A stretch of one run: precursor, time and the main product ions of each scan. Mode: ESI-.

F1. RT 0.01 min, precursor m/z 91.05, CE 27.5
[58.99=4 70.92=6 89.04=3 90.87=100]

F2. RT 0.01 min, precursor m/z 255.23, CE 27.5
[113.16=4 136.63=4 150.65=10 155.05=4 177.24=9 192.08=4 194.27=7 209.08=10 210.33=2 211.10=16 212.04=3 233.05=6 236.88=100 237.58=4 246.64=7 254.95=57]

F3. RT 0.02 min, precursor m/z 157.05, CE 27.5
[95.10=1 96.98=1 98.98=1 110.88=1 112.12=1 113.07=8 114.15=1 127.12=1 139.06=8 157.11=100]

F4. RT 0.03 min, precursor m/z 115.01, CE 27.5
[70.92=1 114.96=100]

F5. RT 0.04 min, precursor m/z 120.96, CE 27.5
[77.00=5 100.91=1 121.01=100]

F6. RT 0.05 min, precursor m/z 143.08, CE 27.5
[58.88=1 71.97=1 97.07=1 98.29=1 99.01=7 111.08=1 115.03=1 125.04=6 142.97=100]

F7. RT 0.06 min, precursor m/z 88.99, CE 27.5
[58.98=1 89.08=100]

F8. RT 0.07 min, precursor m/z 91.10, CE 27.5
[58.98=5 70.95=4 88.86=2 90.93=100]

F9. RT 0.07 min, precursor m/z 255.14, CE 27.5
[97.85=5 183.15=4 197.28=4 210.84=15 227.14=5 232.35=6 235.92=10 236.93=100 237.94=13 245.92=11 246.94=16 254.98=27]

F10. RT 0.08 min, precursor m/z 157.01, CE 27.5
[98.00=1 101.15=2 111.08=1 113.04=7 128.12=1 129.08=2 138.97=3 157.08=100]

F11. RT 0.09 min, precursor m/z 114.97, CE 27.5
[71.01=2 97.01=1 115.04=100]

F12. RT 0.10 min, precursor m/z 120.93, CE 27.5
[76.99=3 92.97=1 120.92=100]

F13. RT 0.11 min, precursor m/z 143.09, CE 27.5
[96.86=1 98.92=6 114.11=1 125.00=2 143.01=100]

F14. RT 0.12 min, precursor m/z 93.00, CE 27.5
[92.95=100]

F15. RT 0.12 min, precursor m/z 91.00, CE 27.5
[59.03=4 70.90=4 88.95=2 90.92=100]

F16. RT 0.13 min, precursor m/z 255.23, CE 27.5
[112.97=5 154.19=2 167.11=2 178.99=3 192.07=2 194.98=4 195.87=4 210.25=12 210.97=7 226.40=5 234.07=4 236.87=100 238.02=7 246.00=22 255.22=31]

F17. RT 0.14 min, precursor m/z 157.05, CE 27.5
[100.94=1 111.44=1 112.99=7 128.93=1 138.09=1 139.06=3 157.12=100]

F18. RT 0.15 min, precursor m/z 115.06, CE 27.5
[70.73=2 96.99=3 114.99=100]

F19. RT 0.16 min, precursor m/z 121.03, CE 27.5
[76.98=4 120.90=100]

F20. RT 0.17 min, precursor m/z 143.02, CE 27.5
[97.04=1 98.99=3 113.94=1 125.03=6 143.03=100]

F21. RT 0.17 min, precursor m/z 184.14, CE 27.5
[57.10=7 75.07=10 89.00=40 97.03=10 101.09=21 109.07=11 123.05=9 124.97=10 127.31=13 138.88=100 140.24=33 140.96=50 152.82=8 154.94=13 164.99=69 166.13=19 167.06=44 184.23=6]

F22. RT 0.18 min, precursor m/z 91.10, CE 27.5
[58.92=3 70.98=4 88.81=2 90.85=100]

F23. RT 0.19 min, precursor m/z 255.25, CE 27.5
[158.14=3 170.45=2 186.97=3 192.11=3 211.08=13 212.13=3 224.02=2 236.81=100 237.86=14 238.80=3 241.87=4 246.70=11 254.87=11]

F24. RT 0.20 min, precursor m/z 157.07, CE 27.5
[94.98=1 99.07=1 100.91=1 112.91=9 126.90=2 128.04=1 137.97=1 138.97=6 157.10=100]

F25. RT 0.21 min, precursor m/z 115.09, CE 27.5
[58.99=1 71.01=2 97.07=2 115.06=100]

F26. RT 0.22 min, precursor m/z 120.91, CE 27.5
[77.06=5 93.05=1 101.10=1 120.88=100]

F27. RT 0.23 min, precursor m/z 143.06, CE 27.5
[67.00=1 70.92=1 97.02=1 97.93=1 98.90=5 113.83=1 115.06=1 124.82=4 143.04=100]

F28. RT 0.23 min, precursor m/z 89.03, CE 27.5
[88.90=100]

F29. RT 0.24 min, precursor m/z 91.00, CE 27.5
[59.06=5 70.89=6 88.98=4 90.87=100]

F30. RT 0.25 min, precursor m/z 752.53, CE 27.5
[645.13=13 657.15=38 665.88=64 715.98=12 734.11=100 735.22=42 745.27=33]

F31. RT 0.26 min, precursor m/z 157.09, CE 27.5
[58.99=1 100.11=1 112.90=4 114.06=1 127.73=2 137.82=1 138.93=7 157.09=100]

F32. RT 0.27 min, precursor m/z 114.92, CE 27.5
[70.99=1 96.95=2 114.92=100]

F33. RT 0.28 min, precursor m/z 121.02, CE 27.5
[76.97=3 101.13=1 120.93=100]

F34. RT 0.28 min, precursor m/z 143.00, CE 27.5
[86.07=1 97.01=1 98.29=1 99.04=4 102.07=1 114.00=1 115.08=1 123.94=1 125.02=5 143.04=100]

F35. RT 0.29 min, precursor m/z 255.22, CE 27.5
[111.17=4 127.04=3 134.97=10 149.94=2 152.90=2 183.00=3 194.26=4 196.97=3 206.80=2 210.98=16 232.16=3 236.06=8 236.90=100 238.13=22 240.24=3 245.46=9 255.05=49]

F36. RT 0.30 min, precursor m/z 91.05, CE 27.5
[59.01=4 71.03=5 88.98=1 91.00=100]

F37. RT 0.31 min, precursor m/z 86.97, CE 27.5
[86.97=100]

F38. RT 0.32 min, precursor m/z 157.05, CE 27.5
[58.92=1 112.13=1 112.95=4 128.01=1 128.86=1 138.00=1 138.93=3 140.22=1 157.05=100]

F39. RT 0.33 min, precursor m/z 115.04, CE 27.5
[70.88=3 97.01=2 114.91=100]

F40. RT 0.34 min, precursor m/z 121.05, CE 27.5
[77.03=6 102.97=1 120.90=100]

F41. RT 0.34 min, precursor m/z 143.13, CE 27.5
[98.92=3 112.93=1 124.12=1 124.98=4 126.05=1 143.06=100]

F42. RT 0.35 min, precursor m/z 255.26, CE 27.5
[153.31=6 167.04=2 181.12=8 198.91=6 208.39=4 210.02=8 211.18=34 212.12=4 236.07=30 236.86=100 237.82=3 238.42=10 246.33=20 255.14=43]

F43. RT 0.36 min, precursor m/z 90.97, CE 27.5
[58.90=4 70.98=5 88.96=3 90.91=100]

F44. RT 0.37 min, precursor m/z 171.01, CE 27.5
[74.85=1 82.99=2 97.02=3 101.12=1 109.19=1 113.08=2 124.20=5 125.09=7 126.02=5 127.11=29 139.06=2 152.10=7 153.17=24 155.55=2 171.02=100]

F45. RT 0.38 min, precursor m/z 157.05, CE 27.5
[71.02=2 111.10=1 112.89=7 128.01=1 138.10=1 138.96=6 157.00=100]

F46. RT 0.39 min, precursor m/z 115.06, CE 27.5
[70.87=1 97.02=1 114.98=100]

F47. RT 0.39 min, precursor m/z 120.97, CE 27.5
[77.02=5 120.93=100]

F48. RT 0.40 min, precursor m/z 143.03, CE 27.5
[97.96=3 98.84=3 112.91=1 113.97=1 125.03=4 143.06=100]

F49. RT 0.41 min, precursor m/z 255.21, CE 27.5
[112.70=4 176.15=3 192.47=4 193.45=3 199.95=8 209.20=8 210.98=59 212.04=4 219.87=3 233.97=12 236.29=27 236.95=100 238.03=13 239.32=23 241.14=3 245.23=6 246.09=6 254.96=34]

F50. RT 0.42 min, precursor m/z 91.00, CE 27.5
[59.02=5 70.97=6 89.02=3 91.04=100]

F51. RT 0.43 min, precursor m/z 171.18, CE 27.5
[72.96=1 109.09=3 111.10=5 112.79=3 123.16=4 125.04=6 126.09=8 127.08=37 127.96=2 130.20=1 139.75=1 143.03=1 144.21=3 152.35=2 153.00=28 153.90=2 169.67=4 171.17=100]

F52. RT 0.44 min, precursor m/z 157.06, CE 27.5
[87.05=1 94.93=1 112.09=2 112.99=11 113.73=2 138.02=3 139.06=6 157.04=100]

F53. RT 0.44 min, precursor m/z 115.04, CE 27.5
[70.95=2 96.97=1 114.97=100]

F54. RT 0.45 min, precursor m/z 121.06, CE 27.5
[77.09=5 120.92=100]

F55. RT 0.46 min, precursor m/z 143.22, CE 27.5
[83.77=1 96.10=1 99.05=5 112.97=1 114.28=1 115.03=1 124.02=2 125.04=8 126.10=1 143.15=100]

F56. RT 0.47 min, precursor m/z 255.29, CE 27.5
[155.10=2 160.94=4 185.52=2 193.27=6 196.18=6 209.35=2 211.06=15 227.17=9 228.48=3 235.84=23 236.83=100 238.21=21 245.23=7 255.07=47]

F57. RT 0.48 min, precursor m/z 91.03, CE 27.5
[58.98=8 60.99=1 71.03=5 88.96=3 90.90=100]

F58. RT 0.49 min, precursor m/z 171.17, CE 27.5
[59.14=1 75.05=1 84.00=1 84.97=1 98.92=3 105.91=1 109.07=2 110.86=2 112.95=1 125.09=3 126.02=3 127.16=27 127.98=5 143.17=2 153.09=10 154.06=6 171.10=100]

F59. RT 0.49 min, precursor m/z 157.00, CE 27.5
[95.05=1 99.10=1 112.06=1 113.14=8 126.97=1 128.28=1 138.88=5 157.07=100]

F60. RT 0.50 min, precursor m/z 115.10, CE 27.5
[71.03=2 97.08=2 114.95=100]

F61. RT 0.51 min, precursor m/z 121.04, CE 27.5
[77.03=3 120.92=100]

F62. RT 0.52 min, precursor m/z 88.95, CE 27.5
[88.07=9 88.95=100]

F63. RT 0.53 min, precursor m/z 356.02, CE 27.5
[171.02=6 214.85=11 294.04=4 338.00=100]

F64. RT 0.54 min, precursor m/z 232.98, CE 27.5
[127.07=2 144.93=100 171.01=18 215.08=5]

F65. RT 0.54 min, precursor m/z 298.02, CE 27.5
[139.91=2 156.91=26 235.93=18 279.99=100]

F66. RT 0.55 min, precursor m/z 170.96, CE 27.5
[126.97=100 171.08=3]

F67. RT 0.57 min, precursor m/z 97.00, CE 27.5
[78.94=1 96.97=100]

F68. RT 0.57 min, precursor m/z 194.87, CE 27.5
[96.87=5 177.00=100]

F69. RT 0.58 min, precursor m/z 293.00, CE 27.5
[195.08=100]

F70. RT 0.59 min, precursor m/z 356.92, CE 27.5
[259.03=100]

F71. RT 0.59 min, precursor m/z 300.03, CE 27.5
[96.89=48 181.01=2 184.07=7 198.89=100 201.07=5 263.97=9 282.06=82]

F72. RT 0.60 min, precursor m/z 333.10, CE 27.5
[152.88=100 154.01=2 171.06=2 240.96=60 241.96=3]

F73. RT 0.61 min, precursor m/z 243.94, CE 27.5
[96.85=100 145.98=59 168.01=3 180.83=9 181.82=78 197.65=4 198.82=14 199.63=56]

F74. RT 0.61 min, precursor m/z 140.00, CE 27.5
[78.93=100 139.96=47]

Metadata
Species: Rattus norvegicus
Acquired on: Thermo Q Exactive Orbitrap
Study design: Study of cerebral metabolite pools in rat brain after acute cocaine injection and after withdrawal following repeated cocaine, compared with controls.
Sample: method: negative mode, reversed phase C18-PFP; material: brain tissue; chromatography: Reversed phase; ACE Excel 2 C18-PFP (100 x 2.1mm, 2um)
Data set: Cocaine administration and withdrawal
